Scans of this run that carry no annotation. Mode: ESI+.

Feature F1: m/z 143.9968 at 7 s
strong (>30%): 84.9598 122.0192 120.0236
medium (5-30%): 102.9702 79.0180 97.0076 88.0232 120.9808
weak (<5%): 56.9653 102.0132

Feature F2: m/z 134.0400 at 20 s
strong (>30%): 120.0236 111.0232 134.0392 97.0076 84.9598
medium (5-30%): 56.9653 78.9972 102.0130 102.9702 75.9356

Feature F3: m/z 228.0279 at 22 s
strong (>30%): 205.0120 190.9962 214.0123
medium (5-30%): 175.0019 184.0019 70.0655 90.9766 187.0020 228.0277 172.9419

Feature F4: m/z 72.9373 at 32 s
strong (>30%): 55.0547 72.9374
medium (5-30%): 57.0578 56.0580 55.9349
weak (<5%): 56.0499 53.0391

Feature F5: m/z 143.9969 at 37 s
strong (>30%): 84.9598 122.0192 120.0236
medium (5-30%): 102.9702 79.0181 97.0076 88.0232 120.9809
weak (<5%): 102.0130 121.9661

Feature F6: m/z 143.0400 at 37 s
strong (>30%): 120.0236 84.9598 79.0181
medium (5-30%): 88.0232 97.0077 102.9703 70.0129 102.0130 72.9374 120.9808

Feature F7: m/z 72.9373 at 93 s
strong (>30%): 55.0548 72.9374 57.0578
medium (5-30%): 55.9349 56.0580
weak (<5%): 56.0500 53.0391

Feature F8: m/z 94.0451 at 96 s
strong (>30%): 71.0294
medium (5-30%): 80.0345 72.0282 56.9652
weak (<5%): 67.0546 62.0240 84.9601

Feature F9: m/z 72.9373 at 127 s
strong (>30%): 55.0547 72.9374
medium (5-30%): 57.0578 55.9348 56.0580
weak (<5%): 56.0500

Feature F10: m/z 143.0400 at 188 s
strong (>30%): 120.0237 84.9598
medium (5-30%): 79.0181 97.0077 102.9703 88.0232 102.0130
weak (<5%): 70.0129 120.9809 78.9973

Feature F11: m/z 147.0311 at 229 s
strong (>30%): 124.0150 123.9645 97.0078
medium (5-30%): 122.0192 128.9508 123.0232 88.9527 130.0077 120.0236 142.0255

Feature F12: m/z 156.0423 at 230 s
strong (>30%): 113.9638 72.9374 131.9743 115.9641
medium (5-30%): 90.9478 156.0422 114.9664 56.9653 105.0731 133.9747

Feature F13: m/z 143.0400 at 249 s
strong (>30%): 79.0181 120.0237 88.0233 84.9599
medium (5-30%): 70.0129 97.0077 56.9653 102.9703 102.0131
weak (<5%): 60.9581

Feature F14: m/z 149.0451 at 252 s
strong (>30%): 149.0450 122.0193 99.0033 91.0574
medium (5-30%): 89.9399 125.9613 121.0285 130.9666 107.9504 97.0077

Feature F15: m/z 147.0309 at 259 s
strong (>30%): 124.0150 123.9645
medium (5-30%): 122.0191 97.0076 123.0230 88.9526 142.0255 118.0653 64.9276 147.0311

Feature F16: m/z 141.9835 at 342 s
strong (>30%): 79.0181 88.0233
medium (5-30%): 70.0129 56.9653 118.9675
weak (<5%): 120.0236 60.9581 113.9637 72.9374

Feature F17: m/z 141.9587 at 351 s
strong (>30%): 79.0181 88.0233
medium (5-30%): 70.0129 118.9674 56.9653
weak (<5%): 113.9638 120.0237 72.9374 60.9581

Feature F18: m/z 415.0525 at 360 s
strong (>30%): 415.0524
medium (5-30%): 70.0655 183.1491 90.9766 80.9481 188.0704 328.7809 280.1444 211.1449 391.3026

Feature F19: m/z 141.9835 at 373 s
strong (>30%): 79.0181 88.0232
medium (5-30%): 70.0129 56.9653 118.9674
weak (<5%): 60.9581 102.0338

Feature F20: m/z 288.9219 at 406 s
strong (>30%): 90.9767 242.9066
medium (5-30%): 224.8967 220.9359 277.2933 84.9600 102.9708
weak (<5%): 82.0469

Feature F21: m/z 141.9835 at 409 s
strong (>30%): 79.0181 88.0233
medium (5-30%): 70.0129 118.9675 56.9653
weak (<5%): 102.0340

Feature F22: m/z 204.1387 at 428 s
strong (>30%): 204.1387 113.9638
medium (5-30%): 131.9743 154.9901
weak (<5%): 163.0984 72.9375 187.0983 189.1148 112.9665

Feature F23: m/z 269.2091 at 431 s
strong (>30%): 269.2089
medium (5-30%): 80.9479 69.0703 203.8691 124.0217 188.8886 57.0708 121.9300

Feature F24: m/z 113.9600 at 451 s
strong (>30%): 71.0294
medium (5-30%): 72.9375 80.0346 90.9478 59.0608 90.0008 62.0242
weak (<5%): 113.9639 68.0498 94.0453

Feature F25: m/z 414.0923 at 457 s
strong (>30%): 414.0922
weak (<5%): 80.9479 147.1661 153.9844 197.0162 308.1961 60.9243

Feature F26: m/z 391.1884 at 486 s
strong (>30%): 391.1884
medium (5-30%): 149.0236 248.9125
weak (<5%): 275.8409 57.0703 155.8028 195.1832 132.0426

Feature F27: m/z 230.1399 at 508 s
strong (>30%): 230.1418
medium (5-30%): 148.0872 189.1137 149.0823
weak (<5%): 186.2407

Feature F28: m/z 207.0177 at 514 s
strong (>30%): 115.9642 133.9747
medium (5-30%): 184.0016 156.9908 165.9911
weak (<5%): 116.9725 84.9598 165.1137

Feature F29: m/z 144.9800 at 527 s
strong (>30%): 121.9662
medium (5-30%): 62.9295 103.9555 144.9822
weak (<5%): 120.9648 85.0398

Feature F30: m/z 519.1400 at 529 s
strong (>30%): 299.0613 167.0555 91.0574
medium (5-30%): 149.0449 73.0471 344.9768 300.0618 281.0505 239.0949 283.0302

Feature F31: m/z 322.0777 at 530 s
strong (>30%): 299.0612
medium (5-30%): 283.0303 300.0622 281.0504
weak (<5%): 266.9985

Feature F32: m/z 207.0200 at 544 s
strong (>30%): 115.9641 133.9746
medium (5-30%): 184.0015 156.9906 165.9910 165.1136
weak (<5%): 116.9724 148.0869 166.0972 113.9637

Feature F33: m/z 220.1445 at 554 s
strong (>30%): 156.9697 138.9590 155.9334
medium (5-30%): 220.1454 113.9637 137.9227 179.9852 178.0972 136.0872 179.0931

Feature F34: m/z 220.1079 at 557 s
strong (>30%): 156.9695 138.9590 155.9335
medium (5-30%): 220.1080 113.9638 137.9227 179.9855 177.1140 178.0966 179.0931

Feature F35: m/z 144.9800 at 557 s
strong (>30%): 121.9662
medium (5-30%): 62.9295 103.9556 144.9822

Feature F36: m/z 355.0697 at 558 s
strong (>30%): 91.0574 103.0753 285.0094 355.0684 73.0472
medium (5-30%): 59.0496 268.9772 303.0204
weak (<5%): 114.0736 104.0785

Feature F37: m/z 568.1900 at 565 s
strong (>30%): 299.0613 237.0793 91.0574 355.0699 223.0636
medium (5-30%): 73.0470 167.0555 285.0091 225.0427 371.1020

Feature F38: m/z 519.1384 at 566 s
strong (>30%): 299.0613 167.0554 91.0574
medium (5-30%): 149.0444 344.9751 73.0469 300.0633 281.0507 283.0309 239.0945

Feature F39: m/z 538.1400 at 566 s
strong (>30%): 299.0613 223.0638 225.0429
medium (5-30%): 282.2789 300.0617 167.0553 281.0493 227.0223 91.0575 149.0450

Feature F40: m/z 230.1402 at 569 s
strong (>30%): 230.1418
medium (5-30%): 148.0870 189.1134 172.0878 188.1176 190.0580
weak (<5%): 149.0820 147.0920

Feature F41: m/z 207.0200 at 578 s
strong (>30%): 115.9641 133.9746
medium (5-30%): 184.0014 165.1134 156.9907 165.9909
weak (<5%): 166.0973 116.9724 148.0866 124.0868

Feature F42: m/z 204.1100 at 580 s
strong (>30%): 113.9636 131.9742 204.1126
medium (5-30%): 163.0981 162.1027 122.0713 187.0980 154.9904
weak (<5%): 90.9476 72.9374

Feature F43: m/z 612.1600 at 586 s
strong (>30%): 299.0612 223.0638 355.0698 225.0428
medium (5-30%): 91.0574 285.0094 281.0497 297.0830 300.0613 73.0472

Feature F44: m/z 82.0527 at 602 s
strong (>30%): 54.0344 82.0527
medium (5-30%): 67.0295 55.0548 54.0821

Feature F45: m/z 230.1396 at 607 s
strong (>30%): 230.1423 165.9629
medium (5-30%): 118.9493 119.9572 189.1136 148.0867 136.9603

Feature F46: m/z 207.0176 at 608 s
strong (>30%): 115.9641 133.9746
medium (5-30%): 184.0015 156.9907 165.9910
weak (<5%): 165.1136 116.9725 207.0176

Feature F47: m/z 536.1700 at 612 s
strong (>30%): 299.0612 167.0555
medium (5-30%): 91.0574 149.0449 300.0620 281.0507 344.9767 73.0471 239.0949 415.0364

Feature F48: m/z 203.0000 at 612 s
strong (>30%): 162.1031 161.0825 121.0766 186.1014 117.9595 161.1073 129.9782 133.0768 160.0879 174.1022

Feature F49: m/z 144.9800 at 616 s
strong (>30%): 121.9661
medium (5-30%): 62.9294 103.9555 144.9821 120.9649

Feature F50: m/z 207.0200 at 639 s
strong (>30%): 115.9641 133.9747
medium (5-30%): 184.0015 156.9908 165.9912 165.1138
weak (<5%): 116.9725 58.0656 148.0868 166.0973

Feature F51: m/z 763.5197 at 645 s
strong (>30%): 101.0710
medium (5-30%): 59.0608 60.0448

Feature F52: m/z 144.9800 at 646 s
strong (>30%): 121.9662
medium (5-30%): 62.9295 144.9821 103.9555
weak (<5%): 120.9650

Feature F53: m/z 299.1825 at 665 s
strong (>30%): 299.1822
medium (5-30%): 162.9977 253.1774
weak (<5%): 179.0179 69.0665

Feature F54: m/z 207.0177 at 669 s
strong (>30%): 115.9641
medium (5-30%): 133.9746 184.0014 156.9908 165.9909 165.1137
weak (<5%): 116.9724 58.0656 207.0173

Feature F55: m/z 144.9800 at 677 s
strong (>30%): 121.9662
medium (5-30%): 62.9295 144.9822 103.9555
weak (<5%): 120.9648

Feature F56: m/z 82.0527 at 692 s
strong (>30%): 54.0344 82.0527
medium (5-30%): 67.0294 56.0500 61.9277

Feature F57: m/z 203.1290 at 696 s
strong (>30%): 203.1308
medium (5-30%): 162.1024 186.1032 161.0829 163.0982 121.0763 98.8788 181.9360

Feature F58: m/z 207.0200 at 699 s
strong (>30%): 115.9641 133.9746
medium (5-30%): 184.0015 156.9907 165.9908
weak (<5%): 165.1139 116.9727

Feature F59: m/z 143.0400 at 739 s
strong (>30%): 120.0236 84.9598 79.0180
medium (5-30%): 88.0232 97.0076 102.9702 102.0130 70.0128 120.9808
weak (<5%): 78.9972

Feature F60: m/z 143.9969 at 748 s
strong (>30%): 84.9598 122.0192 120.0236
medium (5-30%): 79.0181 102.9702 88.0232 97.0076 120.9808 70.0128
weak (<5%): 56.9653

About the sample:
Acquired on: Q Exactive
Sample: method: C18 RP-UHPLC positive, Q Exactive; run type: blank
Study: cheese cultures - Jan 2018
Repository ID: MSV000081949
